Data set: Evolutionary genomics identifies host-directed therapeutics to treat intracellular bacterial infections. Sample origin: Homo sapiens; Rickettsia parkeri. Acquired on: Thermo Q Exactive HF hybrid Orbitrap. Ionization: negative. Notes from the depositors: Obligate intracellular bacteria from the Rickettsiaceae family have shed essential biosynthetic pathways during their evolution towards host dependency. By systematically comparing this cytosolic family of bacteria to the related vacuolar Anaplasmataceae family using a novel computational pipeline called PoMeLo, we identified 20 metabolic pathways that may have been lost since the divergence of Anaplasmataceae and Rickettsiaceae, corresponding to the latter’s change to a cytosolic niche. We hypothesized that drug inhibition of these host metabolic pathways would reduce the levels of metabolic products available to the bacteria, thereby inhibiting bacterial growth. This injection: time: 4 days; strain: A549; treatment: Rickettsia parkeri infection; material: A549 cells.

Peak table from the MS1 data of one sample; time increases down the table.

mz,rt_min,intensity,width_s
706.6364,8.61,3.1e5,6
962.7601,8.61,2.5e5,5
814.6622,8.61,2.0e5,6
891.6444,8.61,1.9e5,5
913.6267,8.62,3.6e5,5
642.5970,8.62,3.0e5,4
1341.8844,8.62,2.1e5,6
652.6258,8.63,1.6e6,6
901.7097,8.63,1.1e6,5
674.6450,8.63,7.8e5,6
874.6925,8.63,6.0e5,5
1065.8105,8.63,4.5e5,5
761.6305,8.63,4.1e5,8
838.7133,8.63,3.8e5,5
763.6599,8.63,2.4e5,5
816.6712,8.63,2.2e5,4
846.4524,8.63,1.9e5,4
717.6518,8.64,1.7e6,5
878.6658,8.64,1.5e6,5
884.7210,8.64,1.2e6,5
1319.9022,8.64,9.7e5,6
301.7886,8.64,5.9e5,3
922.4030,8.64,4.9e5,4
1478.2858,8.64,4.7e5,4
966.7231,8.64,3.1e5,4
749.6433,8.64,2.7e5,3
981.7431,8.64,2.6e5,5
766.6566,8.64,2.4e5,5
1406.9191,8.64,2.4e5,6
881.7223,8.64,2.3e5,4
726.6573,8.64,2.2e5,6
1504.3017,8.64,2.0e5,4
732.6636,8.64,1.6e6,5
808.6139,8.64,1.4e6,5
798.3958,8.64,4.9e5,5
747.6140,8.64,3.6e5,8
1471.9623,8.64,2.2e5,9
729.5616,8.64,2.0e5,6
741.6375,8.65,1.3e6,5
762.6257,8.65,8.1e5,5
672.4563,8.65,5.0e5,5
715.6214,8.65,3.4e5,6
1334.2451,8.65,3.3e5,3
740.6737,8.65,2.0e5,6
879.6688,8.66,8.8e5,5
724.6467,8.66,8.5e5,6
790.6548,8.66,7.4e5,5
980.7388,8.66,4.1e5,4
805.4260,8.66,3.8e5,5
777.6421,8.66,3.4e5,5
927.7278,8.66,3.0e5,7
744.6174,8.66,2.5e5,8
1480.2932,8.66,1.9e5,3
808.4254,8.67,1.2e6,5
1367.8996,8.67,1.2e6,7
914.7249,8.67,7.9e5,5
900.7027,8.67,4.8e5,4
1066.8145,8.67,3.2e5,6
728.5570,8.67,2.8e5,7
481.4898,8.67,2.6e5,5
788.6449,8.67,1.2e6,6
960.8075,8.67,6.0e5,5
1010.7850,8.67,3.8e5,4
1358.2890,8.67,2.8e5,3
946.7917,8.67,2.1e5,6
676.6454,8.68,1.5e6,11
718.6735,8.68,1.4e6,5
704.6572,8.68,9.7e5,6
974.8229,8.68,5.5e5,5
701.6575,8.68,4.9e5,5
672.9583,8.68,4.4e5,7
776.6394,8.68,4.3e5,5
730.5564,8.68,3.6e5,5
926.7238,8.68,3.6e5,8
738.6648,8.69,1.0e6,3
914.7842,8.69,4.9e5,4
1409.9550,8.69,4.2e5,7
1349.9299,8.69,3.4e5,8
940.7391,8.70,5.5e5,6
1476.9196,8.70,3.8e5,7
988.8383,8.70,2.4e5,5
632.6356,8.70,2.0e5,4
677.6484,8.70,4.0e5,6
989.7788,8.70,2.9e5,7
970.7488,8.70,2.1e5,6
301.7934,8.71,1.2e6,3
1010.2824,8.71,3.2e5,5
223.0279,8.71,2.2e5,5
938.7596,8.71,2.1e5,6
342.9836,8.72,4.3e5,7
343.2345,8.72,3.8e5,7
342.9970,8.72,3.2e5,8
343.2478,8.72,2.9e5,8
1372.7415,8.72,2.8e5,4
710.4714,8.72,2.2e5,5
1475.9128,8.73,3.6e5,8
1456.9105,8.73,2.6e5,8
919.7131,8.73,1.9e5,7
988.7759,8.74,3.6e5,6
1409.8826,8.74,2.4e5,4
